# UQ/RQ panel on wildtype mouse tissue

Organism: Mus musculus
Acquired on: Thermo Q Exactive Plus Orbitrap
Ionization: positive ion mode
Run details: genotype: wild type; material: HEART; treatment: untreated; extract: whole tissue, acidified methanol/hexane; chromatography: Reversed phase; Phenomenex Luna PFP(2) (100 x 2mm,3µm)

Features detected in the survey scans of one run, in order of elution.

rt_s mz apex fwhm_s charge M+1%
497 967.689 1.1e4 1 - -
497 969.727 1.2e4 1 1 89
497 908.680 2.7e4 26 - -
497 881.653 2.2e4 6 - -
497 605.527 2.1e4 1 - -
497 936.698 2.1e4 2 - -
497 701.412 1.5e4 10 - -
497 845.617 1.4e4 14 - -
497 855.633 1.4e4 1 - -
497 916.712 1.1e4 1 - -
497 610.599 2.1e4 2 - -
497 940.751 1.4e4 2 - -
497 953.744 1.2e4 2 - -
497 944.721 1.1e4 2 - -
497 787.590 1.4e4 7 - -
497 793.583 1.4e4 3 - -
497 785.574 1.3e4 2 - -
497 748.545 1.2e4 7 - -
497 879.605 2.5e4 5 - -
497 693.467 1.7e4 3 - -
497 705.508 1.3e4 4 - -
498 605.425 1.9e4 2 - -
498 947.729 1.1e4 2 - -
498 905.639 2.0e4 4 - -
498 649.443 1.8e4 2 - -
498 855.650 1.2e4 2 - -
498 686.395 2.2e4 2 - -
498 643.371 1.4e4 17 - -
498 842.690 1.2e4 1 - -
498 811.571 1.1e4 4 - -
498 748.553 1.3e4 3 - -
498 633.456 1.3e4 3 - -
498 632.647 2.3e4 5 - -
498 753.515 1.2e4 2 - -
499 750.524 1.6e4 9 - -
499 871.728 2.2e4 12 - -
499 605.535 2.1e4 3 - -
499 928.710 1.6e4 2 - -
499 701.401 1.4e4 1 - -
499 814.647 1.3e4 3 - -
499 793.570 1.3e4 1 - -
499 817.590 1.2e4 7 - -
499 855.636 1.2e4 3 - -
499 902.684 1.2e4 1 - -
499 936.713 2.3e4 3 - -
499 840.663 1.5e4 4 - -
499 865.676 1.5e4 3 - -
499 788.612 1.2e4 8 - -
499 675.499 1.2e4 1 - -
499 861.604 1.7e4 5 - -
499 931.682 1.7e4 4 1 65
499 614.489 1.6e4 4 - -
499 900.752 1.4e4 3 - -
499 942.729 1.2e4 4 - -
499 839.650 1.2e4 2 - -
499 686.407 2.8e4 1 - -
499 835.573 2.5e4 13 1 62
499 934.692 1.9e4 2 - -
499 640.593 1.9e4 17 - -
499 866.690 1.4e4 5 - -
499 813.608 1.1e4 3 - -
499 773.566 1.1e4 12 - -
500 881.662 2.3e4 2 1 86
500 928.721 1.7e4 3 - -
500 817.470 1.7e4 3 1 62
500 661.502 1.5e4 2 - -
500 660.495 1.5e4 7 - -
500 699.406 1.4e4 5 - -
500 902.697 1.3e4 4 - -
500 856.658 1.1e4 2 - -
500 915.707 2.1e4 4 1 46
500 926.768 2.0e4 1 - -
500 943.721 1.9e4 8 1 69
500 649.434 1.9e4 1 - -
500 841.681 1.8e4 5 - -
500 619.432 1.5e4 4 - -
500 810.547 1.4e4 3 - -
500 811.556 1.3e4 1 - -
500 809.579 1.1e4 1 - -
500 621.432 2.6e4 4 - -
500 706.503 1.1e4 4 - -
500 791.556 1.5e4 2 - -
500 601.469 1.1e4 1 - -
500 793.577 1.4e4 2 - -
500 648.472 1.3e4 3 - -
500 629.500 1.2e4 7 - -
500 832.645 1.1e4 2 - -
501 649.443 1.8e4 2 - -
501 619.434 1.5e4 1 - -
501 694.483 1.2e4 7 - -
501 879.614 2.2e4 2 - -
501 810.553 1.6e4 1 - -
501 811.572 1.4e4 6 - -
501 639.420 1.4e4 1 - -
501 605.525 1.9e4 4 - -
501 905.623 1.7e4 1 - -
501 732.547 1.6e4 16 - -
501 645.507 1.3e4 2 - -
501 701.397 1.3e4 1 - -
501 744.579 1.3e4 7 - -
501 858.660 1.2e4 1 - -
501 702.530 1.2e4 1 1 68
501 803.602 1.1e4 3 - -
502 880.622 1.3e4 2 - -
502 633.457 1.2e4 1 - -
502 638.611 2.1e4 2 - -
502 934.694 1.9e4 3 - -
502 884.665 2.0e4 2 - -
502 842.674 1.5e4 1 - -
502 900.769 1.5e4 2 - -
502 941.724 2.1e4 13 - -
502 927.724 1.8e4 7 - -
502 889.663 1.4e4 6 - -
502 887.700 1.4e4 3 - -
503 949.659 1.6e4 12 - -
503 914.736 2.0e4 9 - -
503 819.594 1.8e4 9 - -
503 865.671 1.6e4 4 - -
503 840.676 1.4e4 2 - -
503 753.504 1.4e4 5 - -
503 810.555 1.5e4 5 - -
503 813.625 1.1e4 3 - -
503 614.494 1.8e4 1 - -
503 723.508 1.7e4 19 1 46
503 792.574 1.5e4 2 - -
503 693.471 1.4e4 1 - -
503 762.560 1.2e4 38 - -
503 900.753 1.5e4 3 - -
503 796.537 1.2e4 5 - -
503 617.471 1.1e4 1 - -
503 610.612 2.4e4 6 - -
503 925.753 2.2e4 1 - -
503 892.691 2.1e4 17 - -
503 732.560 1.3e4 2 - -
503 970.734 1.1e4 4 - -
504 751.524 1.5e4 16 - -
504 967.685 1.5e4 2 - -
504 793.585 1.2e4 2 - -
504 881.652 2.5e4 4 - -
504 879.607 2.9e4 22 1 53
504 936.714 2.6e4 26 - -
504 886.703 2.3e4 21 - -
504 649.434 2.2e4 2 - -
504 605.532 2.2e4 14 - -
504 905.635 2.1e4 1 - -
504 927.705 2.1e4 6 - -
504 857.664 1.8e4 9 - -
504 632.648 1.8e4 5 - -
504 931.680 1.8e4 6 1 57
504 858.670 1.7e4 11 - -
504 774.447 1.6e4 19 - -
504 926.742 1.5e4 2 - -
504 707.482 1.4e4 5 - -
504 699.401 1.4e4 1 - -
504 839.645 1.3e4 3 - -
504 820.601 1.1e4 14 - -
504 686.407 2.7e4 9 - -
504 898.750 2.5e4 7 - -
504 775.574 1.7e4 18 - -
504 787.595 1.3e4 7 - -
504 929.695 1.3e4 2 - -
504 786.597 1.2e4 11 - -
504 757.466 1.2e4 7 - -
504 817.593 1.2e4 4 - -
504 827.620 1.1e4 1 - -
504 946.730 1.1e4 1 - -
504 705.510 1.3e4 7 - -
504 648.471 1.1e4 1 - -
504 928.712 1.5e4 3 - -
504 614.485 1.5e4 4 1 60
504 951.685 1.3e4 2 - -
504 785.590 1.2e4 5 - -
505 645.508 1.3e4 2 - -
505 638.604 2.0e4 4 - -
505 730.564 1.3e4 18 - -
505 621.431 2.6e4 3 - -
505 639.410 1.3e4 6 - -
505 855.652 1.1e4 2 - -
505 881.645 2.1e4 3 - -
505 635.468 1.7e4 3 - -
505 793.570 1.2e4 2 - -
505 832.642 1.1e4 6 - -
505 661.499 1.2e4 2 - -
505 814.646 1.4e4 7 1 64
505 749.538 1.1e4 10 - -
506 701.413 1.9e4 9 - -
506 934.700 1.8e4 3 - -
506 889.666 1.6e4 4 - -
506 945.726 1.5e4 10 1 67
506 924.770 1.4e4 1 - -
506 737.544 2.2e4 1 - -
506 925.739 2.1e4 2 - -
506 899.762 1.9e4 1 - -
506 865.674 1.3e4 1 - -
506 791.547 2.1e4 22 - -
506 841.663 1.6e4 1 - -
506 693.459 1.5e4 2 - -
506 906.259 1.5e4 6 - -
506 940.741 1.4e4 10 - -
506 813.611 1.3e4 3 - -
